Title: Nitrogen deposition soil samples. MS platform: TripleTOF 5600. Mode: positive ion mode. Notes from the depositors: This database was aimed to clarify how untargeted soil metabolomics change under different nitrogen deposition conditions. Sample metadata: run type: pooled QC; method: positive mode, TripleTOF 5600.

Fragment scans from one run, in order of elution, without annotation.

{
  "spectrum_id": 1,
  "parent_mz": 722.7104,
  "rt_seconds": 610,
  "moz": [93.070, 100.115, 364.361, 381.387, 387.332, 387.361, 397.347, 437.330, 638.428, 645.624, 645.666, 663.639, 663.687, 669.652, 686.622, 704.572, 704.603, 705.610],
  "intensity": [4, 7, 12, 51, 10, 7, 5, 3, 6, 86, 29, 100, 3, 13, 67, 10, 3, 17]
}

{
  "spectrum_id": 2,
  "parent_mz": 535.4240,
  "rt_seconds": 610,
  "moz": [94.066, 97.104, 136.110, 147.067, 163.076, 173.085, 248.201, 262.187, 281.051, 290.245, 326.966, 332.296, 339.239, 363.158, 381.281, 381.297, 415.044, 503.104, 535.419],
  "intensity": [8, 4, 2, 13, 2, 16, 54, 3, 22, 46, 13, 75, 8, 2, 8, 5, 4, 18, 100]
}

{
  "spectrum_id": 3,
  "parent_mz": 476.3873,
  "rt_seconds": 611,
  "moz": [69.072, 80.051, 81.071, 95.084, 97.103, 121.065, 161.096, 165.166, 173.096, 179.180, 203.143, 397.340, 419.345, 459.291],
  "intensity": [3, 100, 4, 3, 2, 31, 4, 3, 5, 3, 3, 24, 2, 10]
}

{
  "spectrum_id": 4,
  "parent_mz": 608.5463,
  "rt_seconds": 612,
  "moz": [81.071, 83.088, 85.104, 89.064, 123.120, 133.100, 135.119, 173.136, 537.475, 572.507, 573.486, 590.484, 590.528, 608.553],
  "intensity": [4, 4, 9, 3, 10, 8, 7, 6, 22, 17, 22, 37, 17, 100]
}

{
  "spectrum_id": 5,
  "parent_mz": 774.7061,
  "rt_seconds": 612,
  "moz": [57.072, 74.100, 83.088, 121.068, 135.079, 135.115, 139.144, 269.193, 275.269, 384.320, 395.354, 395.366, 401.359, 409.345, 411.360, 412.361, 576.538, 631.497, 665.579, 701.615, 738.566, 739.614, 756.593, 774.705],
  "intensity": [6, 3, 20, 7, 2, 2, 3, 3, 7, 6, 2, 16, 9, 100, 15, 3, 7, 5, 11, 16, 6, 15, 16, 23]
}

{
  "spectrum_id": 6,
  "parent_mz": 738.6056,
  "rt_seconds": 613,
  "moz": [80.052, 86.097, 245.186, 273.190, 330.171, 358.273, 366.374, 398.342, 409.352, 449.403, 477.406, 494.438, 608.491, 693.596, 702.597, 703.444, 703.610, 703.644, 721.562, 721.591, 721.620, 738.596],
  "intensity": [3, 18, 36, 2, 30, 14, 21, 5, 5, 23, 36, 3, 27, 6, 7, 7, 3, 10, 72, 31, 12, 100]
}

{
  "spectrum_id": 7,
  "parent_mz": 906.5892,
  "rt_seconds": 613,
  "moz": [107.083, 149.062, 293.211, 401.278, 431.266, 457.291, 481.312, 497.363, 499.343, 605.421, 623.423, 623.466, 655.433, 663.396, 673.443, 705.515, 771.464, 789.425, 789.484, 821.506, 839.537, 853.628, 871.530, 871.692, 888.833, 906.598],
  "intensity": [2, 2, 3, 3, 4, 4, 13, 3, 7, 4, 55, 2, 14, 11, 5, 4, 4, 6, 89, 3, 14, 4, 16, 3, 4, 100]
}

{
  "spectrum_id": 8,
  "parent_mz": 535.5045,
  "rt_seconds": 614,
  "moz": [81.068, 94.067, 95.087, 109.101, 135.117, 147.065, 173.085, 237.216, 248.199, 248.989, 281.051, 290.253, 326.968, 332.290, 363.163, 381.287, 415.025, 415.047, 419.232, 419.328, 517.474, 518.208],
  "intensity": [5, 8, 12, 11, 3, 18, 4, 4, 58, 17, 100, 60, 44, 50, 16, 11, 28, 11, 11, 11, 12, 6]
}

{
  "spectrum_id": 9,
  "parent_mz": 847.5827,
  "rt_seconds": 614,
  "moz": [165.092, 829.588, 847.586],
  "intensity": [8, 52, 100]
}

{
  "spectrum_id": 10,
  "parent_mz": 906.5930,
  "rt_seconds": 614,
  "moz": [125.099, 137.105, 149.060, 195.136, 401.271, 431.277, 481.304, 481.326, 521.385, 587.414, 605.417, 623.396, 623.430, 647.412, 655.453, 673.462, 789.462, 789.485, 789.521, 821.519, 821.613, 829.588, 839.522, 839.555, 847.560, 906.596],
  "intensity": [2, 3, 5, 8, 13, 4, 5, 6, 2, 5, 7, 7, 52, 4, 8, 22, 6, 73, 4, 16, 5, 5, 28, 16, 5, 100]
}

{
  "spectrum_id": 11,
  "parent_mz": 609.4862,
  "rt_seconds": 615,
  "moz": [111.044, 163.110, 165.092, 177.091, 179.112, 181.123, 199.110, 203.108, 217.121, 221.087, 281.050, 345.210, 355.053, 355.073, 367.229, 371.224, 379.298, 385.234, 427.358, 427.374, 429.346, 429.370, 573.490, 591.479, 591.499, 591.565, 599.435, 609.493],
  "intensity": [13, 5, 100, 8, 4, 24, 4, 8, 13, 5, 6, 5, 3, 7, 3, 3, 4, 8, 23, 6, 4, 17, 10, 5, 4, 9, 7, 81]
}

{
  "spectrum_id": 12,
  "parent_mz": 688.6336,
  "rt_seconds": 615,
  "moz": [105.070, 117.069, 165.093, 181.122, 372.324, 372.345, 384.324, 389.352, 401.341, 401.375, 405.375, 611.485, 611.512, 653.591, 670.516, 670.588, 670.606, 671.599, 671.633, 688.634],
  "intensity": [3, 2, 3, 3, 38, 2, 27, 14, 15, 5, 3, 5, 3, 100, 2, 3, 10, 38, 2, 29]
}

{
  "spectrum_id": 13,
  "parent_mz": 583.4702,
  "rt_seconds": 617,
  "moz": [69.069, 81.074, 95.086, 163.143, 283.258, 411.361, 529.470, 547.498, 565.514, 566.541],
  "intensity": [2, 6, 3, 4, 3, 100, 6, 17, 7, 5]
}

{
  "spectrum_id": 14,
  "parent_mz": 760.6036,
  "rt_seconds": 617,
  "moz": [355.301, 384.327, 401.351, 498.370, 665.599, 683.607, 701.618, 760.613],
  "intensity": [2, 30, 28, 7, 100, 23, 52, 49]
}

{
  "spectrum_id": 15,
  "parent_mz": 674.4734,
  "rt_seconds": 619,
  "moz": [80.050, 105.070, 131.085, 133.091, 353.284, 355.299, 358.309, 375.338, 384.326, 395.356, 401.355, 533.455, 638.558, 638.594, 639.578, 656.598, 657.588, 657.659],
  "intensity": [3, 4, 2, 2, 4, 2, 48, 16, 27, 2, 19, 23, 5, 4, 100, 2, 31, 2]
}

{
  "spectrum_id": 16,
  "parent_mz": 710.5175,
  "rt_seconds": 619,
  "moz": [100.114, 355.302, 358.304, 366.365, 381.284, 381.395, 384.326, 429.370, 553.461, 647.641, 665.653, 665.679, 674.544, 692.640, 710.519],
  "intensity": [1, 9, 20, 2, 5, 5, 7, 7, 6, 56, 19, 6, 9, 13, 100]
}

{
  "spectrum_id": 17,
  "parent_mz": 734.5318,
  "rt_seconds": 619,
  "moz": [165.088, 165.093, 173.084, 236.154, 262.265, 345.168, 372.318, 384.336, 401.342, 417.348, 456.353, 474.393, 478.353, 496.345, 554.503, 571.514, 571.536, 572.511, 615.454, 663.583, 681.579, 681.622, 699.555, 699.589, 699.633, 717.342, 717.624, 734.540],
  "intensity": [12, 15, 13, 18, 9, 14, 22, 41, 17, 27, 12, 33, 25, 13, 59, 14, 9, 82, 50, 30, 88, 15, 15, 20, 15, 26, 90, 100]
}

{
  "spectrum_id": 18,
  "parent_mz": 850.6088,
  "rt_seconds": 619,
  "moz": [135.119, 195.043, 391.339, 427.343, 772.542, 772.587, 797.547, 832.576, 850.610],
  "intensity": [9, 3, 8, 47, 74, 8, 11, 6, 100]
}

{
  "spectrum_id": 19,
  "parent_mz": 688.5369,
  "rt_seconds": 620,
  "moz": [84.046, 144.070, 372.323, 384.319, 384.344, 386.336, 386.344, 387.348, 389.361, 394.305, 395.351, 401.352, 411.366, 412.307, 508.482, 526.484, 547.468, 611.481, 652.590, 653.600, 653.633, 670.493, 670.520, 670.554, 670.584, 670.609, 671.619, 688.538],
  "intensity": [9, 21, 55, 12, 16, 19, 6, 47, 6, 9, 6, 13, 6, 16, 14, 7, 100, 16, 12, 83, 24, 19, 23, 68, 25, 12, 12, 25]
}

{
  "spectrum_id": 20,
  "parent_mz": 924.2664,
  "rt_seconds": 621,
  "moz": [73.047, 121.067, 147.064, 165.162, 221.081, 223.062, 267.001, 281.052, 297.079, 341.019, 355.042, 355.069, 355.093, 371.102, 389.097, 411.360, 415.055, 429.088, 445.122, 463.119, 503.112, 519.141, 651.150, 667.175, 889.189, 889.235, 889.261, 924.270],
  "intensity": [6, 7, 5, 3, 7, 12, 12, 34, 6, 38, 3, 100, 3, 97, 3, 24, 4, 83, 61, 4, 6, 18, 7, 3, 5, 15, 10, 91]
}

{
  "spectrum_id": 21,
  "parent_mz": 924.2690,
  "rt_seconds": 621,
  "moz": [73.048, 121.066, 147.068, 221.088, 223.062, 267.000, 281.052, 297.097, 315.092, 341.018, 355.068, 371.099, 411.363, 415.041, 429.088, 445.122, 503.102, 519.143, 873.203, 889.229, 889.257, 924.258],
  "intensity": [3, 5, 3, 4, 8, 7, 19, 3, 3, 22, 100, 63, 15, 12, 62, 37, 9, 6, 2, 25, 10, 44]
}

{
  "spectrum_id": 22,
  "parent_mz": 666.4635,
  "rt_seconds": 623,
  "moz": [60.083, 131.084, 368.299, 382.385, 383.153, 383.393, 384.330, 384.416, 385.326, 401.358, 402.357, 411.368, 439.205, 439.224, 495.278, 551.321, 607.388, 607.411, 617.511, 621.486, 631.468, 647.646, 648.557, 648.585, 648.645, 648.695, 649.486, 666.458],
  "intensity": [4, 7, 4, 16, 7, 14, 10, 18, 4, 4, 8, 4, 8, 9, 19, 23, 21, 20, 6, 5, 6, 10, 8, 4, 100, 7, 6, 75]
}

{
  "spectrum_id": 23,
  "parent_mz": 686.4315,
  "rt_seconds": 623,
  "moz": [80.051, 105.069, 145.104, 367.294, 384.326, 385.326, 385.344, 386.342, 387.346, 401.342, 402.347, 403.352, 403.369, 404.358, 404.370, 439.200, 495.264, 551.326, 551.360, 607.382, 607.398, 668.612, 668.653, 669.623, 669.658, 686.437],
  "intensity": [39, 5, 3, 2, 15, 14, 3, 32, 30, 7, 11, 4, 14, 7, 9, 7, 13, 5, 2, 6, 12, 100, 4, 19, 3, 8]
}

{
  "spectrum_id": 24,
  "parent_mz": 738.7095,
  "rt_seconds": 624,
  "moz": [102.129, 127.095, 161.133, 262.263, 280.260, 298.290, 384.337, 401.345, 411.355, 423.374, 534.481, 552.473, 552.504, 573.549, 647.639, 677.656, 677.686, 677.723, 703.485, 703.586, 703.631, 703.661, 704.681, 720.664, 720.695, 721.692, 732.557, 738.717],
  "intensity": [5, 5, 4, 19, 11, 6, 18, 7, 25, 5, 11, 5, 24, 11, 12, 6, 35, 9, 18, 9, 30, 100, 9, 9, 31, 15, 28, 39]
}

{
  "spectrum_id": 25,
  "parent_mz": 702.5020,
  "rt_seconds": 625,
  "moz": [105.070, 131.085, 355.298, 367.298, 384.326, 385.328, 386.341, 401.352, 402.355, 403.368, 666.598, 667.610, 684.610, 685.621],
  "intensity": [5, 2, 5, 3, 34, 7, 47, 24, 6, 26, 34, 100, 5, 40]
}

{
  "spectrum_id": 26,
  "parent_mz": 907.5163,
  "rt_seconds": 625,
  "moz": [105.072, 117.071, 131.086, 157.098, 271.209, 355.297, 356.303, 384.323, 384.343, 385.324, 386.343, 396.314, 401.335, 401.364, 402.357, 403.354, 403.375, 569.159, 569.190, 569.213, 597.198, 628.201, 629.177, 629.217, 666.594, 667.607, 667.642, 907.518],
  "intensity": [8, 6, 3, 3, 2, 14, 4, 46, 12, 19, 100, 3, 4, 7, 4, 4, 4, 3, 7, 12, 10, 5, 4, 33, 8, 19, 5, 36]
}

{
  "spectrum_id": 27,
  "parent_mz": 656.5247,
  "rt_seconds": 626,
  "moz": [71.092, 95.083, 95.088, 105.071, 109.098, 145.098, 171.116, 358.303, 361.270, 397.400, 620.590, 620.610, 621.488, 638.561, 638.577, 639.554, 656.517],
  "intensity": [8, 6, 9, 10, 3, 11, 8, 24, 42, 25, 8, 39, 31, 39, 32, 36, 100]
}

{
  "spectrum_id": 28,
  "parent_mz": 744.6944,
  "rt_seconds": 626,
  "moz": [105.071, 355.306, 384.325, 386.341, 401.354, 403.370, 667.613, 685.621, 744.700],
  "intensity": [3, 2, 10, 35, 12, 18, 100, 34, 17]
}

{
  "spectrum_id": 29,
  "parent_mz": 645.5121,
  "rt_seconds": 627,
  "moz": [306.130, 362.188, 418.226, 418.255, 474.314, 530.375, 531.398, 586.438, 608.429, 645.512],
  "intensity": [2, 6, 3, 14, 82, 53, 4, 100, 7, 8]
}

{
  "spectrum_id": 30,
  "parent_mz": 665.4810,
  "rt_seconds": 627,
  "moz": [100.113, 364.359, 366.371, 381.383, 383.399, 418.249, 474.314, 530.371, 586.435, 647.641],
  "intensity": [5, 4, 6, 18, 25, 4, 15, 14, 25, 100]
}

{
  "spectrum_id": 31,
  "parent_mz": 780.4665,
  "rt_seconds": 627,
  "moz": [100.114, 116.967, 189.161, 195.035, 362.189, 364.351, 366.370, 366.398, 381.378, 381.403, 383.376, 383.398, 383.411, 418.239, 418.260, 474.297, 474.307, 474.335, 530.359, 530.386, 586.428, 591.524, 647.638, 647.657, 647.673, 745.626, 780.478],
  "intensity": [27, 11, 8, 100, 40, 22, 38, 11, 63, 28, 20, 9, 52, 16, 12, 8, 19, 39, 4, 17, 18, 18, 75, 14, 34, 16, 24]
}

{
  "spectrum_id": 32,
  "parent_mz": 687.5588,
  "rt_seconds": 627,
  "moz": [102.129, 105.071, 384.325, 385.330, 386.338, 387.346, 388.349, 401.351, 402.357, 403.363, 404.373, 405.376, 669.621],
  "intensity": [5, 4, 6, 13, 19, 31, 21, 4, 10, 14, 12, 8, 100]
}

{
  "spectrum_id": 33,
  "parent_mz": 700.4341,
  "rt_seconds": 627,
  "moz": [105.069, 267.000, 281.046, 282.284, 355.072, 355.297, 355.319, 371.104, 384.324, 385.330, 386.342, 387.355, 387.371, 388.350, 399.343, 400.315, 401.346, 429.086, 664.585, 664.628, 665.586, 669.635, 682.573, 682.623, 683.603, 683.632, 687.639, 700.435],
  "intensity": [4, 3, 3, 4, 3, 4, 5, 6, 37, 7, 13, 10, 4, 13, 4, 4, 31, 7, 7, 6, 100, 5, 4, 17, 27, 8, 58, 4]
}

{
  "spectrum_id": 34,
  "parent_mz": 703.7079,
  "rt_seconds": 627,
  "moz": [105.071, 355.298, 356.303, 384.327, 385.329, 386.342, 387.345, 401.353, 402.356, 403.367, 404.371, 667.606, 668.614, 669.622, 686.626],
  "intensity": [4, 2, 2, 10, 16, 16, 78, 10, 14, 6, 15, 6, 100, 17, 33]
}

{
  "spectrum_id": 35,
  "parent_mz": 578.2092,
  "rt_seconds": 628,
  "moz": [55.057, 60.083, 83.088, 173.132, 217.192, 289.211, 542.474, 542.500, 560.503, 560.551, 578.206],
  "intensity": [5, 100, 13, 14, 20, 35, 32, 16, 25, 33, 8]
}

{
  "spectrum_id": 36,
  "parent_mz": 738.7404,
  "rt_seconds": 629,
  "moz": [74.098, 100.112, 262.249, 276.271, 364.358, 381.389, 383.401, 516.475, 647.638, 649.658, 665.659, 666.658, 679.620, 738.736],
  "intensity": [6, 3, 4, 12, 5, 13, 14, 7, 94, 4, 100, 4, 2, 8]
}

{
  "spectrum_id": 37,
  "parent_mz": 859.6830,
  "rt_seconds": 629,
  "moz": [116.971, 195.033, 274.272, 381.388, 383.392, 629.634, 641.427, 647.589, 647.640, 665.650, 738.562, 859.679],
  "intensity": [3, 23, 2, 11, 9, 3, 4, 7, 100, 80, 8, 23]
}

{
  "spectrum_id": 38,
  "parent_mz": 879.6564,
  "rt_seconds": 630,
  "moz": [116.968, 195.035, 384.323, 386.337, 401.352, 403.361, 667.616, 685.619, 861.614],
  "intensity": [7, 100, 2, 2, 4, 3, 27, 21, 2]
}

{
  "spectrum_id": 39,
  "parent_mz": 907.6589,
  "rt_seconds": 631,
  "moz": [355.054, 384.353, 530.492, 548.492, 548.518, 564.541, 582.516, 582.528, 610.503, 710.550, 710.610, 713.648, 725.592, 748.524, 748.561, 758.582, 871.659, 872.606, 872.641, 872.661, 890.584, 890.612, 890.654, 907.651],
  "intensity": [4, 6, 13, 18, 7, 43, 12, 34, 5, 8, 8, 3, 11, 100, 23, 22, 3, 67, 9, 13, 9, 22, 6, 12]
}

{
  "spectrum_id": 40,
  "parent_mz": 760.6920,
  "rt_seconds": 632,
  "moz": [100.114, 355.298, 364.354, 364.372, 366.361, 367.295, 381.386, 383.399, 384.324, 395.365, 401.348, 647.640, 665.595, 666.593, 667.619, 683.599, 701.573, 701.615, 707.566, 725.511, 760.696],
  "intensity": [4, 3, 6, 3, 5, 3, 29, 21, 32, 3, 24, 21, 100, 3, 6, 18, 4, 50, 4, 3, 15]
}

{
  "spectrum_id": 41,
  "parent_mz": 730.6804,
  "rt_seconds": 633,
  "moz": [355.297, 384.327, 386.342, 401.354, 403.369, 667.614, 685.623, 694.628, 724.605, 730.678],
  "intensity": [4, 20, 35, 15, 21, 100, 36, 5, 11, 16]
}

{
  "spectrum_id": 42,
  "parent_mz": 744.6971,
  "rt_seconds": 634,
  "moz": [283.228, 311.258, 339.289, 384.323, 386.339, 401.353, 403.346, 403.372, 547.474, 565.486, 667.610, 685.621, 723.597, 744.701],
  "intensity": [4, 12, 6, 19, 29, 14, 3, 10, 21, 4, 100, 38, 44, 17]
}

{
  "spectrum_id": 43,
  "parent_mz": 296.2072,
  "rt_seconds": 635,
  "moz": [41.042, 45.036, 57.075, 59.055, 73.030, 79.053, 87.046, 89.061, 101.098, 133.087, 145.121, 149.021, 177.113, 195.125, 205.109, 251.174, 251.189, 279.236],
  "intensity": [8, 35, 26, 4, 92, 5, 7, 100, 12, 31, 17, 15, 5, 24, 8, 8, 46, 9]
}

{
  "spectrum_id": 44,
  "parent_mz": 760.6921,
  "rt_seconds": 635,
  "moz": [355.301, 367.295, 384.327, 401.351, 665.596, 666.581, 683.606, 683.639, 697.660, 701.617, 760.702],
  "intensity": [5, 4, 32, 28, 100, 3, 18, 8, 3, 48, 3]
}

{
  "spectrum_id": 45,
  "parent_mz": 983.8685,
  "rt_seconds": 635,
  "moz": [384.325, 401.334, 401.349, 665.589, 665.637, 666.611, 667.614, 683.581, 683.616, 947.826, 947.879, 965.812, 965.859, 983.868],
  "intensity": [25, 5, 14, 71, 2, 3, 4, 3, 5, 8, 9, 6, 16, 100]
}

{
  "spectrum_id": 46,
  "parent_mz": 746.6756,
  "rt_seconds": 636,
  "moz": [355.296, 367.293, 384.325, 401.352, 663.586, 665.596, 666.587, 669.618, 683.602, 687.625, 701.618, 723.600, 724.594, 729.637, 746.676],
  "intensity": [5, 2, 46, 35, 4, 100, 2, 5, 18, 3, 61, 74, 3, 3, 7]
}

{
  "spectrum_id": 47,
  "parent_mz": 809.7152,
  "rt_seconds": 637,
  "moz": [97.066, 100.115, 275.276, 364.358, 381.353, 381.388, 399.362, 411.362, 645.633, 724.602, 809.718],
  "intensity": [3, 3, 2, 5, 5, 20, 75, 100, 11, 6, 5]
}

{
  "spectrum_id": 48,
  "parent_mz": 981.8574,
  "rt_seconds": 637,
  "moz": [159.119, 382.310, 384.326, 384.341, 399.319, 399.344, 399.371, 401.356, 411.354, 411.394, 663.575, 663.626, 665.585, 665.612, 681.588, 945.850, 963.840, 963.889, 981.860],
  "intensity": [2, 7, 7, 2, 3, 15, 17, 14, 7, 4, 64, 4, 18, 10, 12, 4, 16, 12, 100]
}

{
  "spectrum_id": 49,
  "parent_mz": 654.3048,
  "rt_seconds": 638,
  "moz": [95.084, 105.071, 107.050, 119.052, 133.068, 143.087, 145.064, 147.080, 159.081, 163.077, 189.090, 189.163, 207.102, 227.098, 247.240, 251.104, 265.114, 277.123, 282.276, 325.136, 325.156, 351.154, 439.193, 618.593, 619.548, 636.582, 637.503, 654.300],
  "intensity": [2, 2, 6, 3, 8, 3, 5, 3, 2, 10, 9, 3, 5, 3, 3, 3, 3, 3, 3, 5, 2, 3, 4, 11, 2, 11, 3, 100]
}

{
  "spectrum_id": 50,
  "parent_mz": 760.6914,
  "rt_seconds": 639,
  "moz": [355.307, 384.329, 395.373, 401.350, 665.594, 666.589, 667.607, 683.594, 683.617, 701.621, 756.535, 756.570, 760.700],
  "intensity": [4, 32, 6, 30, 100, 8, 2, 10, 9, 49, 10, 7, 5]
}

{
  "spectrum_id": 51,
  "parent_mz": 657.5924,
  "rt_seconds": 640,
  "moz": [95.086, 105.073, 168.141, 337.305, 355.294, 355.363, 358.311, 375.337, 384.325, 401.353, 639.573, 639.595, 639.628, 640.574, 657.597],
  "intensity": [4, 17, 4, 5, 3, 13, 98, 32, 52, 63, 100, 49, 19, 5, 8]
}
